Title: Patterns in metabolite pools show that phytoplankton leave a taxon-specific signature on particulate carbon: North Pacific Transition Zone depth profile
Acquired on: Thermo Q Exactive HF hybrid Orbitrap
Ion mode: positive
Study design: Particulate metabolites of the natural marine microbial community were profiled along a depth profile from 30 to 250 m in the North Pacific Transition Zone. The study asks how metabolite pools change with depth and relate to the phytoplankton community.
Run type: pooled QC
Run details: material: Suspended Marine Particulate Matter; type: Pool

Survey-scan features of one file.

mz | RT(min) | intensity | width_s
165.051 | 17.41 | 3.7e4 | 48
356.938 | 17.41 | 3.2e4 | 41
95.050 | 17.45 | 4.8e4 | 21
94.546 | 17.48 | 1.0e5 | 29
286.001 | 17.50 | 5.2e4 | 161
322.848 | 17.51 | 3.2e4 | 50
298.947 | 17.61 | 3.6e4 | 138
88.076 | 17.64 | 3.0e5 | 31
336.082 | 17.64 | 3.2e4 | 17
158.093 | 17.65 | 3.8e4 | 20
226.976 | 17.65 | 3.4e4 | 113
130.098 | 17.67 | 6.6e4 | 26
176.116 | 17.71 | 4.3e4 | 20
238.115 | 17.74 | 7.0e4 | 18
517.178 | 17.78 | 8.8e4 | 13
139.988 | 17.78 | 3.5e4 | 88
104.071 | 17.79 | 3.0e5 | 12
95.050 | 17.87 | 5.0e4 | 12
269.035 | 17.92 | 4.5e4 | 120
207.018 | 17.92 | 3.4e4 | 102
148.060 | 17.93 | 3.1e4 | 51
213.094 | 17.96 | 4.1e4 | 17
193.002 | 17.96 | 3.7e4 | 77
104.071 | 17.98 | 2.9e5 | 11
178.986 | 17.99 | 4.0e4 | 88
94.546 | 18.01 | 8.9e4 | 15
281.936 | 18.07 | 3.6e4 | 135
115.557 | 18.07 | 3.2e4 | 144
138.028 | 18.09 | 8.4e4 | 385
473.964 | 18.10 | 5.2e4 | 160
168.044 | 18.20 | 8.6e4 | 397
349.969 | 18.20 | 4.0e4 | 192
143.011 | 18.24 | 5.4e4 | 355
154.990 | 18.26 | 6.2e4 | 12
94.546 | 18.27 | 9.5e4 | 24
283.971 | 18.27 | 3.5e4 | 71
60.056 | 18.33 | 2.5e5 | 107
95.050 | 18.37 | 5.3e4 | 26
299.981 | 18.38 | 6.6e4 | 194
126.066 | 18.40 | 3.0e5 | 17
94.546 | 18.40 | 8.7e4 | 9
213.094 | 18.41 | 4.0e4 | 50
126.066 | 18.44 | 2.8e5 | 9
282.970 | 18.44 | 1.2e5 | 162
223.097 | 18.44 | 3.8e4 | 52
151.112 | 18.44 | 3.5e4 | 282
353.207 | 18.44 | 3.4e4 | 39
94.546 | 18.48 | 9.3e4 | 16
165.064 | 18.48 | 7.0e4 | 102
64.017 | 18.52 | 2.4e5 | 93
88.076 | 18.54 | 3.0e5 | 39
104.071 | 18.55 | 3.0e5 | 32
284.967 | 18.69 | 3.8e4 | 97
141.066 | 18.71 | 3.1e4 | 15
73.065 | 18.72 | 4.2e4 | 166
94.546 | 18.80 | 1.0e5 | 11
340.960 | 18.80 | 3.4e4 | 100
223.945 | 18.86 | 4.2e4 | 99
95.050 | 18.92 | 4.7e4 | 46
213.094 | 19.12 | 3.2e4 | 13
140.067 | 19.15 | 4.6e4 | 369
181.048 | 19.15 | 3.8e4 | 45
356.938 | 19.26 | 3.3e4 | 97
94.546 | 19.28 | 1.0e5 | 21
152.036 | 19.28 | 8.3e4 | 329
165.064 | 19.28 | 6.9e4 | 21
157.029 | 19.31 | 7.8e4 | 238
354.940 | 19.31 | 4.5e4 | 130
194.060 | 19.31 | 3.6e4 | 247
192.062 | 19.39 | 2.0e5 | 385
257.933 | 19.45 | 2.7e5 | 12
274.959 | 19.45 | 4.2e4 | 10
125.071 | 19.46 | 2.3e5 | 94
344.929 | 19.46 | 4.3e4 | 13
213.094 | 19.46 | 3.5e4 | 17
195.121 | 19.54 | 3.9e4 | 111
104.071 | 19.57 | 2.9e5 | 61
271.008 | 19.57 | 4.1e4 | 141
95.050 | 19.60 | 5.2e4 | 57
165.064 | 19.65 | 7.6e4 | 75
104.071 | 19.66 | 3.0e5 | 131
126.066 | 19.66 | 3.0e5 | 121
275.091 | 19.66 | 9.3e4 | 265
149.014 | 19.68 | 3.9e4 | 227
270.012 | 19.68 | 3.5e4 | 170
143.055 | 19.72 | 4.1e4 | 18
279.001 | 19.74 | 3.6e4 | 119
241.019 | 19.75 | 1.2e5 | 139
414.980 | 19.75 | 4.8e4 | 139
544.939 | 19.75 | 3.4e4 | 127
269.011 | 19.77 | 1.2e5 | 225
542.940 | 19.77 | 4.1e4 | 124
213.094 | 19.77 | 3.3e4 | 10
352.980 | 19.80 | 4.1e4 | 113
132.965 | 19.91 | 1.8e5 | 311
94.546 | 19.91 | 9.2e4 | 15
83.015 | 19.91 | 4.4e4 | 353
219.899 | 19.92 | 6.5e4 | 238
240.998 | 19.92 | 4.5e4 | 136
94.546 | 19.97 | 8.9e4 | 13
242.020 | 19.99 | 3.8e4 | 123
437.997 | 20.00 | 7.3e4 | 132
140.004 | 20.00 | 3.9e4 | 218
95.050 | 20.19 | 4.7e4 | 6
139.988 | 20.19 | 3.1e4 | 110
182.024 | 20.20 | 7.3e4 | 375
213.094 | 20.20 | 3.8e4 | 31
167.047 | 20.28 | 7.6e4 | 245
214.100 | 20.28 | 6.6e4 | 41
143.067 | 20.31 | 5.5e4 | 221
94.546 | 20.37 | 9.8e4 | 15
60.064 | 20.45 | 3.8e4 | 78
85.051 | 20.46 | 6.1e4 | 391
95.050 | 20.48 | 5.8e4 | 18
232.984 | 20.48 | 4.0e4 | 129
201.039 | 20.49 | 1.1e5 | 198
211.097 | 20.49 | 4.0e4 | 30
284.988 | 20.51 | 4.7e4 | 147
328.978 | 20.51 | 4.2e4 | 121
313.000 | 20.53 | 2.8e5 | 224
314.997 | 20.53 | 8.8e4 | 175
198.010 | 20.54 | 5.8e4 | 358
95.050 | 20.60 | 5.3e4 | 6
94.546 | 20.63 | 1.0e5 | 21
438.998 | 20.65 | 4.1e4 | 120
126.066 | 20.70 | 2.4e5 | 7
95.050 | 20.71 | 4.7e4 | 10
125.071 | 20.74 | 2.1e5 | 43
200.042 | 20.74 | 1.0e5 | 198
165.064 | 20.74 | 6.8e4 | 26
104.082 | 20.74 | 6.4e4 | 33
439.995 | 20.74 | 3.6e4 | 117
199.006 | 20.76 | 6.4e4 | 193
240.022 | 20.79 | 1.2e5 | 135
88.076 | 20.85 | 3.2e5 | 65
126.066 | 20.85 | 2.5e5 | 27
118.123 | 20.85 | 2.5e5 | 653
226.021 | 20.85 | 5.6e4 | 150
213.094 | 20.85 | 4.1e4 | 18
152.128 | 20.85 | 4.0e4 | 164
95.050 | 20.86 | 5.9e4 | 7
154.990 | 20.90 | 3.6e4 | 99
84.012 | 20.91 | 4.9e4 | 379
183.029 | 20.93 | 2.4e5 | 258
125.045 | 20.93 | 8.3e4 | 382
396.970 | 20.93 | 5.7e4 | 130
167.013 | 20.94 | 8.8e4 | 286
231.983 | 20.97 | 1.5e5 | 132
136.022 | 20.97 | 6.8e4 | 355
223.021 | 20.97 | 4.4e4 | 116
496.917 | 20.97 | 3.8e4 | 73
169.046 | 20.97 | 3.3e4 | 101
158.015 | 20.99 | 4.7e4 | 105
501.914 | 20.99 | 3.7e4 | 81
153.033 | 21.02 | 1.0e5 | 378
238.988 | 21.03 | 8.2e4 | 137
233.980 | 21.03 | 4.2e4 | 122
142.052 | 21.05 | 3.2e5 | 380
239.021 | 21.05 | 2.7e5 | 138
225.021 | 21.05 | 1.9e5 | 266
215.093 | 21.05 | 1.6e5 | 590
94.546 | 21.05 | 9.6e4 | 12
239.985 | 21.05 | 8.6e4 | 136
195.974 | 21.05 | 6.6e4 | 145
216.085 | 21.05 | 6.5e4 | 155
253.965 | 21.05 | 5.8e4 | 129
153.091 | 21.05 | 3.8e4 | 37
179.997 | 21.05 | 3.6e4 | 60
498.950 | 21.05 | 3.4e4 | 77
116.002 | 21.07 | 7.0e4 | 201
307.956 | 21.07 | 4.1e4 | 86
165.051 | 21.07 | 3.7e4 | 88
82.014 | 21.08 | 3.0e5 | 379
155.982 | 21.08 | 9.6e4 | 139
102.022 | 21.08 | 4.4e4 | 88
227.018 | 21.10 | 6.2e4 | 214
523.895 | 21.10 | 4.1e4 | 61
95.050 | 21.11 | 6.1e4 | 12
100.025 | 21.13 | 2.7e5 | 139
214.100 | 21.13 | 6.6e4 | 25
118.035 | 21.13 | 6.1e4 | 97
84.912 | 21.13 | 6.1e4 | 56
123.965 | 21.13 | 3.5e4 | 46
314.002 | 21.19 | 8.6e4 | 187
142.054 | 21.22 | 9.6e4 | 349
94.546 | 21.23 | 9.6e4 | 18
126.041 | 21.23 | 7.6e4 | 348
223.987 | 21.23 | 6.7e4 | 127
525.894 | 21.25 | 3.5e4 | 124
237.987 | 21.28 | 2.2e5 | 137
222.024 | 21.28 | 4.2e4 | 121
101.026 | 21.28 | 3.3e4 | 146
95.050 | 21.30 | 5.5e4 | 11
140.021 | 21.31 | 9.6e4 | 382
165.064 | 21.31 | 6.9e4 | 19
274.057 | 21.31 | 4.0e4 | 37
221.023 | 21.36 | 1.4e5 | 143
125.071 | 21.39 | 1.8e5 | 7
267.977 | 21.39 | 6.2e4 | 142
95.050 | 21.39 | 5.7e4 | 6
238.951 | 21.39 | 3.6e4 | 24
311.966 | 21.42 | 3.2e4 | 155
236.953 | 21.45 | 7.9e4 | 24
72.081 | 21.47 | 1.3e5 | 405
94.546 | 21.47 | 8.7e4 | 17
237.954 | 21.47 | 3.6e4 | 24
75.100 | 21.48 | 9.9e4 | 287
95.050 | 21.48 | 6.5e4 | 5
303.959 | 21.48 | 5.1e4 | 25
261.946 | 21.51 | 4.6e4 | 19
222.953 | 21.51 | 4.1e4 | 22
285.961 | 21.51 | 3.4e4 | 15
136.946 | 21.51 | 3.2e4 | 25
88.076 | 21.53 | 3.3e5 | 42
219.989 | 21.53 | 1.6e5 | 20
289.958 | 21.53 | 3.5e4 | 24
302.925 | 21.54 | 7.2e4 | 18
202.917 | 21.57 | 7.4e4 | 15
288.924 | 21.59 | 6.2e4 | 13
218.955 | 21.59 | 6.0e4 | 14
368.897 | 21.59 | 5.5e4 | 10
137.980 | 21.59 | 4.2e4 | 27
220.920 | 21.59 | 3.5e4 | 18
244.935 | 21.61 | 1.4e5 | 13
115.123 | 21.61 | 4.4e4 | 77
242.910 | 21.61 | 4.3e4 | 13
260.912 | 21.61 | 4.2e4 | 13
300.901 | 21.61 | 3.6e4 | 10
310.906 | 21.61 | 3.3e4 | 10
326.883 | 21.61 | 3.3e4 | 9
284.927 | 21.62 | 1.8e5 | 13
95.050 | 21.62 | 5.5e4 | 15
376.878 | 21.65 | 4.5e4 | 8
350.899 | 21.67 | 9.4e4 | 10
416.870 | 21.67 | 8.7e4 | 7
250.051 | 21.67 | 5.4e4 | 11
482.842 | 21.67 | 4.5e4 | 9
92.071 | 21.68 | 7.5e4 | 309
444.867 | 21.68 | 3.7e4 | 44
548.815 | 21.68 | 3.6e4 | 7
78.956 | 21.73 | 2.1e5 | 11
130.134 | 21.73 | 3.5e4 | 20
137.984 | 21.74 | 2.7e5 | 12
96.958 | 21.74 | 8.4e4 | 12
150.001 | 21.74 | 8.2e4 | 6
179.010 | 21.74 | 3.3e4 | 6
203.956 | 21.76 | 2.4e5 | 9
132.965 | 21.76 | 2.4e5 | 104
136.950 | 21.76 | 1.3e5 | 8
462.147 | 21.76 | 5.8e4 | 16
140.017 | 21.76 | 4.4e4 | 8
119.069 | 21.76 | 3.8e4 | 97
162.929 | 21.77 | 2.7e5 | 6
272.970 | 21.77 | 1.5e5 | 10
174.947 | 21.77 | 1.1e5 | 7
146.925 | 21.77 | 9.5e4 | 9
254.913 | 21.77 | 9.3e4 | 4
405.200 | 21.77 | 8.7e4 | 6
293.909 | 21.79 | 2.9e5 | 10
250.892 | 21.79 | 2.8e5 | 12
214.939 | 21.79 | 1.9e5 | 14
139.123 | 21.79 | 1.3e5 | 136
227.971 | 21.79 | 9.1e4 | 5
164.921 | 21.79 | 9.0e4 | 5
163.996 | 21.79 | 6.4e4 | 6
588.872 | 21.79 | 5.0e4 | 4
530.814 | 21.80 | 2.2e5 | 5
308.886 | 21.80 | 1.7e5 | 9
165.012 | 21.80 | 9.6e4 | 7
122.938 | 21.80 | 6.4e4 | 6
184.920 | 21.82 | 2.1e5 | 11
160.965 | 21.82 | 1.7e5 | 11
400.870 | 21.82 | 1.1e5 | 8
372.893 | 21.82 | 9.2e4 | 4
121.966 | 21.82 | 8.6e4 | 17
332.901 | 21.83 | 1.8e5 | 8
129.031 | 21.83 | 1.7e5 | 10
290.884 | 21.83 | 1.7e5 | 13
356.856 | 21.83 | 1.5e5 | 8
504.837 | 21.83 | 1.4e5 | 8
442.864 | 21.83 | 1.3e5 | 5
212.033 | 21.85 | 2.3e5 | 12
254.932 | 21.85 | 2.2e5 | 13
128.877 | 21.85 | 1.1e5 | 9
236.072 | 21.85 | 1.0e5 | 5
102.034 | 21.85 | 6.3e4 | 89
227.519 | 21.86 | 2.5e5 | 8
253.962 | 21.89 | 2.6e5 | 8
154.947 | 21.89 | 2.4e5 | 5
652.857 | 21.89 | 1.9e5 | 7
374.858 | 21.89 | 1.8e5 | 15
128.847 | 21.89 | 1.5e5 | 8
834.287 | 21.89 | 1.5e5 | 6
510.888 | 21.89 | 1.4e5 | 11
102.975 | 21.91 | 2.4e5 | 7
650.836 | 21.91 | 1.7e5 | 6
886.762 | 21.91 | 1.6e5 | 4
865.286 | 21.91 | 1.6e5 | 6
84.964 | 21.91 | 1.4e5 | 9
580.868 | 21.91 | 1.4e5 | 4
364.906 | 21.91 | 1.3e5 | 5
678.852 | 21.92 | 1.2e5 | 6
594.831 | 21.92 | 1.2e5 | 7
824.765 | 21.94 | 3.3e5 | 4
90.977 | 21.94 | 3.0e5 | 9
711.758 | 21.94 | 2.1e5 | 4
514.834 | 21.94 | 2.0e5 | 9
532.870 | 21.94 | 1.5e5 | 10
105.988 | 21.94 | 1.4e5 | 4
477.846 | 21.94 | 1.3e5 | 6
549.367 | 21.94 | 1.3e5 | 8
510.852 | 21.94 | 1.2e5 | 6
78.032 | 21.94 | 1.0e5 | 11
342.898 | 21.95 | 3.0e5 | 8
792.295 | 21.95 | 2.5e5 | 7
253.932 | 21.95 | 2.3e5 | 8
356.874 | 21.95 | 2.0e5 | 8
519.838 | 21.97 | 2.5e5 | 9
227.516 | 21.97 | 2.2e5 | 7
94.546 | 21.98 | 2.2e5 | 12
